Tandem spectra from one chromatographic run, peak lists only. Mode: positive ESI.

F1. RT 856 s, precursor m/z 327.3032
strong (>30%): 186.2269 199.0519 231.0572 295.1011
medium (5-30%): 131.0546 187.1983 191.0840 200.0227 230.0518 299.0656

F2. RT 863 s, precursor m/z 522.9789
strong (>30%): 270.3061 298.3663
medium (5-30%): 299.3329
weak (<5%): 272.2839 296.2897 300.3569

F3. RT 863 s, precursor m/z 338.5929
strong (>30%): 303.2682 321.2942
medium (5-30%): 111.1299 121.0740 163.1563 205.2467 233.2746 268.2101 304.2441 322.2839

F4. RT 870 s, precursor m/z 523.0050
strong (>30%): 270.3232 298.3317 419.2787 479.2213
medium (5-30%): 255.1080 299.2847 374.2334 417.2366 465.3597 477.2853

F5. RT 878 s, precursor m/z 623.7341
strong (>30%): 343.1162
medium (5-30%): 273.0798 327.1337 344.1456 605.3306
weak (<5%): 591.2292 595.4332

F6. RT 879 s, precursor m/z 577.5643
strong (>30%): 299.0964 327.1498
medium (5-30%): 295.1375 300.1512 328.1632 374.3316 433.3363 533.3365 558.3981 559.4773

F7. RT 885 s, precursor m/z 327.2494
strong (>30%): 186.1765 199.0061 230.0488 231.0846 295.0479
medium (5-30%): 130.9632 187.2358 190.9830 213.0658 246.0040

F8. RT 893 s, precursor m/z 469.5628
strong (>30%): 201.1780 212.0215 270.0850 270.2925 286.1778 316.1467 328.1481 411.0530 440.1979 452.3968

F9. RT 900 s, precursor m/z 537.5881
strong (>30%): 255.1180
medium (5-30%): 197.0383 213.0600 256.0656 308.1180 504.2669
weak (<5%): 491.3281

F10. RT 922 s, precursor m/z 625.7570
strong (>30%): 343.1055
medium (5-30%): 273.1066 313.1902 329.1675 344.1268 371.1708 553.3191 593.3279
weak (<5%): 345.1167 607.3566

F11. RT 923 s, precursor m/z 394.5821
strong (>30%): 134.0876 322.2370 323.2036
medium (5-30%): 135.0938 282.1816 324.2651
weak (<5%): 252.1719

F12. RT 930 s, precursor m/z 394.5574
strong (>30%): 134.0963 268.1584 269.1600 323.2325
medium (5-30%): 135.0840 251.1217 267.1318 282.2006 311.2312 322.2017

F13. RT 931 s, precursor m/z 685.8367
strong (>30%): 475.3142 493.3249 651.3855 655.3523
medium (5-30%): 327.0461 379.2706 482.0274 652.3925 656.4454 657.4589

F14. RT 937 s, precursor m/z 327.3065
strong (>30%): 186.2259 199.0471 230.0391 231.0089 295.0757
medium (5-30%): 131.0731 200.0508 228.9949 232.0244 299.0852

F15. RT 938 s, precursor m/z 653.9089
strong (>30%): 313.1757 371.2161
medium (5-30%): 271.0936 314.1764 329.1793 372.1869 509.3253
weak (<5%): 330.1923 373.2268

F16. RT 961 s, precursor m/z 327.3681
strong (>30%): 186.2405 198.9991 230.0989 231.0496 295.0630
medium (5-30%): 131.1070 191.0655 229.1126 246.0489 313.1284

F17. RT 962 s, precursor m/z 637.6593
strong (>30%): 355.1629 577.4262 578.3875
medium (5-30%): 295.1475 313.1427 373.0999 519.4216 520.3767 579.3965 621.3341

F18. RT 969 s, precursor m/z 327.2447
strong (>30%): 131.0490 186.2068 199.0367 230.0268 231.0513
medium (5-30%): 191.1014 200.0035 246.0539 295.0647 296.1953

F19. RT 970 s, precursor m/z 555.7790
strong (>30%): 519.3916 520.3950
medium (5-30%): 371.1789 461.3321 462.3237

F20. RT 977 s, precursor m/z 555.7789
strong (>30%): 519.3822
medium (5-30%): 461.3777 462.3517 520.3347
weak (<5%): 521.4163

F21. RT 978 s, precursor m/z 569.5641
strong (>30%): 259.0672 299.1177 327.1440
medium (5-30%): 260.0580 289.1177 300.1187 311.1718 328.1227 371.1704 550.3947

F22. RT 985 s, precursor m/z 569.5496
strong (>30%): 259.0531 327.1072
medium (5-30%): 199.0103 260.0280 298.9535 328.1223 371.1220 372.2717 417.2104 537.2402

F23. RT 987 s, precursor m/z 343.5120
strong (>30%): 198.9702 231.0077 311.0848
medium (5-30%): 134.9236 200.0463 232.0558 273.0360 315.0891 316.9993 329.0145

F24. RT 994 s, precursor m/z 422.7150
strong (>30%): 134.0964 336.2472 337.2305
medium (5-30%): 148.1071 296.2310 322.2066 338.2909 350.2753
weak (<5%): 135.1112 351.2573

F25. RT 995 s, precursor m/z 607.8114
strong (>30%): 327.1490
medium (5-30%): 325.1481 495.2477 496.2496 551.2646 575.3018
weak (<5%): 246.0538 293.1714 552.2799 577.2847

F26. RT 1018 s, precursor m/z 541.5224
strong (>30%): 273.0933 327.1421
medium (5-30%): 199.0273 231.0617 274.0644 295.0712 328.1238 509.3532

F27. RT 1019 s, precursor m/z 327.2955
strong (>30%): 131.0676 186.2127 199.0544 230.0307 231.0445 295.0742
medium (5-30%): 191.0903 192.0584 228.9643 313.0989

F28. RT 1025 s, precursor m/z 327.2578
strong (>30%): 186.2077 199.0169 230.0617 231.0541 295.0769
medium (5-30%): 131.0992 191.0714 246.0369 296.0989 313.1537

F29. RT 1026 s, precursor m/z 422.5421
strong (>30%): 336.2264
medium (5-30%): 148.0956 322.2235 323.2267 337.2569 350.2146 351.2218 377.1841
weak (<5%): 195.0148

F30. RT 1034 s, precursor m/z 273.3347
strong (>30%): 177.0211 203.0149 221.0001 231.0551
medium (5-30%): 199.1307 204.0300 221.8968 245.1578 254.2563 255.1492

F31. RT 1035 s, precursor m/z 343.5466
strong (>30%): 199.0261 231.0571 311.0602
medium (5-30%): 153.0604 186.1741 191.1301 199.9701 230.0625 240.1276 315.0375

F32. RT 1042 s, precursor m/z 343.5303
strong (>30%): 199.0497 231.0773 311.0337
medium (5-30%): 186.2137 199.9941 229.9236 273.0541 312.0272 315.0631 329.0842

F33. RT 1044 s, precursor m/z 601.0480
strong (>30%): 599.2397
medium (5-30%): 319.1864

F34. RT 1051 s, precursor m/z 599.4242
strong (>30%): 327.1672 328.1328 379.2560
medium (5-30%): 319.1988 343.0853 371.1104 534.4900 553.0430 555.1481 581.2147

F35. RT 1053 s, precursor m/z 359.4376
strong (>30%): 199.0599 327.1443
medium (5-30%): 231.0499 268.3307 273.1082 278.0700 295.0195 328.1321
weak (<5%): 131.0811 230.0580

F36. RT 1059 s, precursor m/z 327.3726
strong (>30%): 186.2258 199.0470 230.0454 231.0175
medium (5-30%): 131.0578 191.0203 212.9995 295.0806 299.0886 313.0299

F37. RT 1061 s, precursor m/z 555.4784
strong (>30%): 273.1735 327.1511 371.1249 511.2620 521.4894 536.3687 537.4002 538.5476
medium (5-30%): 198.9984 539.1587

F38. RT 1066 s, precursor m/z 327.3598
strong (>30%): 186.1873 191.0535 199.0272 230.0509 231.0710
medium (5-30%): 131.0715 187.1974 199.9706 232.0672 295.0711

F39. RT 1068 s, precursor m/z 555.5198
strong (>30%): 327.0935 371.1818 536.5281 537.4036 538.4326
medium (5-30%): 472.0224 513.0939 514.0916 521.3453 532.2334

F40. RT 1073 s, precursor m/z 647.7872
strong (>30%): 385.1804 441.2723 591.3824
medium (5-30%): 234.9953 291.0701 329.1843 347.1385 442.2886 535.2745 592.3220

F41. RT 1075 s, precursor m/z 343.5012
strong (>30%): 199.0744 231.0093 311.0599
medium (5-30%): 191.2405 230.0836 232.0085 319.8677 320.6648 323.0249 325.0024

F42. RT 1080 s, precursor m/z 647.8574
strong (>30%): 385.1772 441.2566 442.2557 591.3524 592.3260
medium (5-30%): 291.0600 327.1401 329.1260 347.1735 386.2169

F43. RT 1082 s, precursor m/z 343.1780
strong (>30%): 186.1462 198.9974 231.0391 311.0062
medium (5-30%): 155.1776 156.0677 184.2274 187.1263 284.0836 326.0694

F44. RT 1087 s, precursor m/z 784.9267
strong (>30%): 490.2404 527.3784 599.4402 600.4758 678.8037 742.6313 751.5714 764.4270 765.3445 767.4398

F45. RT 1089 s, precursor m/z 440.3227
strong (>30%): 422.2251 423.2948
medium (5-30%): 154.0180 172.0579 225.2273 227.1383 269.1434 404.2669 405.2268 421.0832

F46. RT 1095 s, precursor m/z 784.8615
strong (>30%): 500.1782 502.2407 599.4791 688.4843 715.7368 734.4594 748.7740 759.3398 766.1478 774.6165

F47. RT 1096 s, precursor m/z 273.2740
strong (>30%): 177.1769 203.0229 221.0233 231.0656
medium (5-30%): 199.0510 213.1633 222.0392 227.0532 232.0486 255.0017

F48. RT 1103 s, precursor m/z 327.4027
strong (>30%): 131.0927 198.9654 230.0305 231.0646
medium (5-30%): 186.1789 191.1258 200.0425 212.9640 295.1917 313.1119

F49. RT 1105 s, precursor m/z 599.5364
strong (>30%): 379.2869 380.3022 467.1997 530.7406 552.0184 555.0734 556.2708 580.2513 581.4944 593.8344

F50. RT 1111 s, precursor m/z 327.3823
strong (>30%): 131.0777 199.0761 229.9998 231.0714 295.0404
medium (5-30%): 213.0334 246.2803 264.9714 299.0942 313.0516

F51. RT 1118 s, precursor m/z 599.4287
strong (>30%): 379.1591 380.2310 405.1310 502.3623 511.0592 554.0658 555.2397 567.2684 576.5781 590.3977

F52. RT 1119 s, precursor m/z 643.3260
strong (>30%): 487.7785 503.8109 542.6453 543.7672 544.4252 599.2383 600.0222 612.3345 624.5805 632.1179

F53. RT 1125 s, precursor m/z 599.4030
strong (>30%): 379.9793 505.8666 511.1644 521.5246 541.9291 555.4296 567.8969 570.1158 571.8998 573.0327

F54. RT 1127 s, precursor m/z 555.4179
strong (>30%): 362.8921 455.2235 492.2107 495.0803 496.0556 498.5533 511.2685 525.9912 535.0674 551.9289

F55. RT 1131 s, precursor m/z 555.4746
strong (>30%): 361.3032 433.1286 455.2616 467.1885 492.0196 492.2328 492.8969 498.3003 511.1850 535.7896

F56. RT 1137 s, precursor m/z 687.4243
strong (>30%): 361.8478 380.1467 496.8737 542.4934 588.8985 643.3361 644.2137 658.9519 669.3119 670.8349

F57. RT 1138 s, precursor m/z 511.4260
strong (>30%): 319.9909 453.0270 455.4370 460.7102 464.0243 478.0218 490.1989 493.7596 496.7329 497.0601

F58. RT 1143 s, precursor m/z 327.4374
strong (>30%): 198.9906 227.0530 230.9458 307.9391 313.1153
medium (5-30%): 229.9905 231.9269 268.0541 311.2703
weak (<5%): 296.2301

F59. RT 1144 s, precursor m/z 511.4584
strong (>30%): 319.0212 413.2413 449.1165 476.7761 487.9633 490.8657 493.2720 496.1158 501.3992 508.3025

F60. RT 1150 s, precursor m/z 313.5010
strong (>30%): 123.1194 151.1155 165.9907 227.1887 257.2409 266.9279 285.1781 289.7722 296.3655 303.0530

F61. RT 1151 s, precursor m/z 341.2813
strong (>30%): 109.0877 152.8353 231.1758 267.2171 282.9594 285.1781 295.1255 333.0610
medium (5-30%): 151.1733 290.7092

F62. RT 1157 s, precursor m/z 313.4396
strong (>30%): 122.0842 137.1158 189.0849 191.2095 199.2091 239.1154 265.2719 269.3344 295.9994 296.3333

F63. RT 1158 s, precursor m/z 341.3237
strong (>30%): 123.1651 136.1778 167.8071 247.1787 265.3115 267.1775 268.1782 294.8657 318.3031 333.1469

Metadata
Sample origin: Fungi
Acquired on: amaZon X
Preparation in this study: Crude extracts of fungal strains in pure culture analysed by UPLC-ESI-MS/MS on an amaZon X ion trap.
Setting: root endosphere isolate
Method: UPLC-ESI-MS/MS, amaZon X
Material: crude extract of pure fungal culture
Study: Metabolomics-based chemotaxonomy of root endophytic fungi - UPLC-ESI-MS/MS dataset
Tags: Endophytes, Fungi
